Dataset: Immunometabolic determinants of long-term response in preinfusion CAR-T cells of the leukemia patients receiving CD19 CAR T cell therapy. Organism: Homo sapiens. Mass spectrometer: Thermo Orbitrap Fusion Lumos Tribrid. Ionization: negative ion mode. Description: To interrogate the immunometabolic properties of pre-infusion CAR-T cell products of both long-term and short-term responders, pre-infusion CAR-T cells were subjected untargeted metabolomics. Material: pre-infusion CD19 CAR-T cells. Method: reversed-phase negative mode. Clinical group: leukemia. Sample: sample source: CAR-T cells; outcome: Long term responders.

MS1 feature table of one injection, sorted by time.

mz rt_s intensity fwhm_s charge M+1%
377.844 36 6.4e4 24 - -
174.926 36 5.8e4 24 - -
192.929 37 1.9e5 41 - -
198.937 38 1.4e5 39 - -
201.682 38 6.6e4 8 - -
174.864 38 6.1e4 29 - -
216.854 39 1.8e5 26 - -
311.852 39 1.1e5 32 - -
262.851 39 9.3e4 28 - -
259.856 39 9.0e4 25 - -
257.857 40 5.0e4 35 - -
205.839 41 1.4e5 23 - -
251.822 41 5.9e4 21 - -
207.836 41 1.6e5 24 - -
376.784 41 5.0e4 24 - -
446.766 42 8.7e4 20 - -
197.809 43 5.4e4 5 - -
100.934 44 2.9e5 21 - -
119.908 44 1.1e5 19 - -
130.937 44 6.0e4 25 - -
134.895 44 1.6e5 20 - -
163.898 44 1.1e5 20 - -
482.812 44 9.4e4 6 - -
534.822 44 6.1e4 6 - -
116.933 44 5.6e4 10 - -
425.833 44 5.0e4 6 - -
132.924 45 2.3e5 12 - -
291.884 45 8.3e4 6 - -
265.877 45 7.0e4 6 - -
537.817 45 6.6e4 5 1 41
159.066 45 5.9e4 46 - -
201.999 45 7.3e4 5 - -
294.880 45 5.1e4 6 - -
202.058 46 3.0e5 8 - -
421.837 46 1.4e5 6 1 25
161.046 46 1.4e5 50 - -
347.837 46 1.2e5 6 1 25
246.886 46 1.1e5 6 - -
290.949 46 1.1e5 6 - -
320.887 46 1.0e5 6 - -
434.867 46 9.5e4 5 - -
317.917 46 8.5e4 6 - -
535.819 46 8.0e4 6 - -
116.921 46 7.4e4 6 - -
291.947 46 7.3e4 5 - -
164.928 46 6.2e4 6 - -
361.891 46 6.0e4 5 - -
436.867 46 5.8e4 5 - -
207.051 46 5.8e4 45 - -
466.834 46 3.2e5 6 1 26
388.937 46 3.2e5 5 - -
387.941 46 3.0e5 5 - -
289.949 46 2.7e5 6 - -
405.864 46 2.5e5 6 1 18
503.867 46 2.2e5 5 1 42
418.891 46 2.1e5 6 1 29
148.950 46 2.0e5 6 1 14
131.985 46 1.8e5 5 1 13
298.884 46 1.6e5 5 - -
175.969 46 1.5e5 6 - -
262.930 46 1.4e5 5 1 28
184.904 46 1.3e5 6 - -
246.960 46 1.1e5 6 1 23
502.918 46 1.0e5 4 - -
273.911 46 9.3e4 6 - -
344.890 46 9.0e4 5 - -
375.831 46 8.0e4 6 - -
518.895 46 7.4e4 4 1 26
517.899 46 7.2e4 4 - -
314.861 46 6.9e4 5 - -
580.814 46 6.2e4 5 1 39
520.846 46 5.9e4 5 - -
534.870 46 5.7e4 5 - -
415.811 46 5.5e4 5 - -
412.864 46 5.0e4 4 - -
202.053 47 1.3e5 5 - -
156.963 47 8.5e4 5 - -
233.155 47 5.4e4 43 - -
277.904 48 2.0e5 7 - -
516.897 48 1.5e5 5 - -
308.905 48 1.3e5 7 - -
519.844 48 1.2e5 5 - -
501.921 48 9.3e4 5 - -
264.927 48 8.3e4 5 - -
389.939 48 8.3e4 5 - -
231.916 48 8.1e4 6 - -
244.964 48 7.8e4 5 - -
299.885 48 6.9e4 5 - -
276.954 48 6.6e4 5 - -
422.886 48 6.4e4 5 - -
206.972 49 2.8e5 6 - -
178.978 49 2.7e5 6 - -
146.961 49 1.9e5 7 - -
102.989 49 1.6e5 7 - -
160.983 49 1.0e5 6 - -
571.854 49 6.9e4 5 - -
345.891 49 5.8e4 6 - -
175.960 49 5.6e4 6 - -
340.947 49 2.9e5 2 1 29
132.924 49 2.9e5 4 - -
457.874 49 2.7e5 5 1 35
356.924 49 2.0e5 2 - -
303.913 49 1.3e5 8 - -
252.891 49 1.2e5 2 - -
329.839 49 1.0e5 2 - -
298.896 49 9.8e4 2 - -
489.826 49 6.4e4 2 - -
242.944 50 3.8e5 3 - -
184.916 50 2.4e5 3 - -
420.841 50 2.2e5 3 - -
479.869 50 2.2e5 2 - -
488.829 50 1.5e5 2 - -
440.887 50 1.5e5 2 - -
328.904 50 1.3e5 2 - -
258.916 50 1.2e5 2 - -
446.906 50 4.0e5 3 - -
501.864 50 3.6e5 4 - -
711.838 50 3.2e5 5 - -
151.071 50 2.8e5 58 - -
396.892 50 2.6e5 4 - -
310.931 50 2.5e5 2 - -
433.876 50 2.4e5 4 - -
326.904 50 2.1e5 5 - -
598.855 50 2.0e5 6 - -
462.879 50 1.9e5 5 - -
637.839 50 1.9e5 3 - -
530.867 50 1.8e5 5 - -
297.901 50 1.1e5 3 - -
121.045 50 9.4e4 46 - -
363.890 50 5.9e4 7 - -
342.873 51 3.6e5 5 - -
643.852 51 3.3e5 4 - -
575.864 51 3.2e5 3 - -
786.843 51 2.8e5 2 - -
906.842 51 2.8e5 2 - -
854.832 51 2.2e5 3 - -
274.886 51 2.1e5 4 - -
815.859 51 4.0e5 2 - -
478.848 51 3.6e5 4 - -
410.861 51 3.6e5 4 - -
112.999 51 3.5e5 11 - -
917.841 51 3.5e5 2 - -
201.681 51 3.0e5 2 - -
951.833 51 2.7e5 4 - -
857.839 51 2.7e5 2 - -
823.846 51 2.5e5 2 - -
614.824 51 2.4e5 5 - -
789.852 51 2.4e5 2 - -
891.834 51 2.3e5 2 - -
569.851 51 2.3e5 2 - -
713.877 51 2.2e5 2 - -
922.820 51 2.0e5 3 - -
954.761 51 2.0e5 3 - -
886.774 51 1.9e5 5 - -
682.812 51 1.9e5 5 - -
990.806 51 1.8e5 3 - -
734.830 51 1.7e5 3 - -
1027.806 51 1.6e5 2 - -
122.025 51 1.5e5 49 - -
705.826 51 1.4e5 2 - -
1019.822 52 3.3e5 5 - -
985.827 52 2.8e5 3 - -
546.836 52 2.7e5 5 - -
820.338 52 2.6e5 4 - -
779.825 52 2.4e5 5 - -
1121.803 52 1.9e5 3 - -
786.344 52 1.8e5 3 - -
750.799 52 1.7e5 3 - -
873.812 52 1.6e5 3 - -
933.816 52 1.4e5 2 - -
847.811 52 1.4e5 3 - -
1269.277 53 3.4e5 3 - -
805.824 53 2.5e5 3 - -
1246.448 53 2.4e5 2 - -
854.333 53 2.3e5 4 - -
911.319 53 2.3e5 5 2 108
1291.773 53 2.3e5 3 - -
1042.818 53 2.2e5 5 - -
956.314 53 2.1e5 2 2 138
1178.795 53 1.8e5 3 - -
839.817 53 1.6e5 4 - -
907.805 53 1.5e5 3 - -
382.920 53 1.4e5 3 - -
915.797 53 1.2e5 3 - -
1161.122 53 4.0e5 3 - -
1155.464 53 4.0e5 3 - -
1274.101 53 3.9e5 3 - -
1087.808 53 3.7e5 4 - -
1223.449 53 3.4e5 3 - -
1319.427 53 3.4e5 3 - -
1121.124 53 3.3e5 3 - -
1246.114 53 3.3e5 3 - -
1229.109 53 3.3e5 3 - -
810.837 53 3.1e5 3 - -
1138.792 53 3.0e5 3 - -
951.499 53 3.0e5 3 - -
1318.745 53 2.9e5 3 1 130
1364.752 53 2.8e5 3 - -
1161.457 53 2.7e5 2 - -
1311.256 53 2.7e5 3 - -
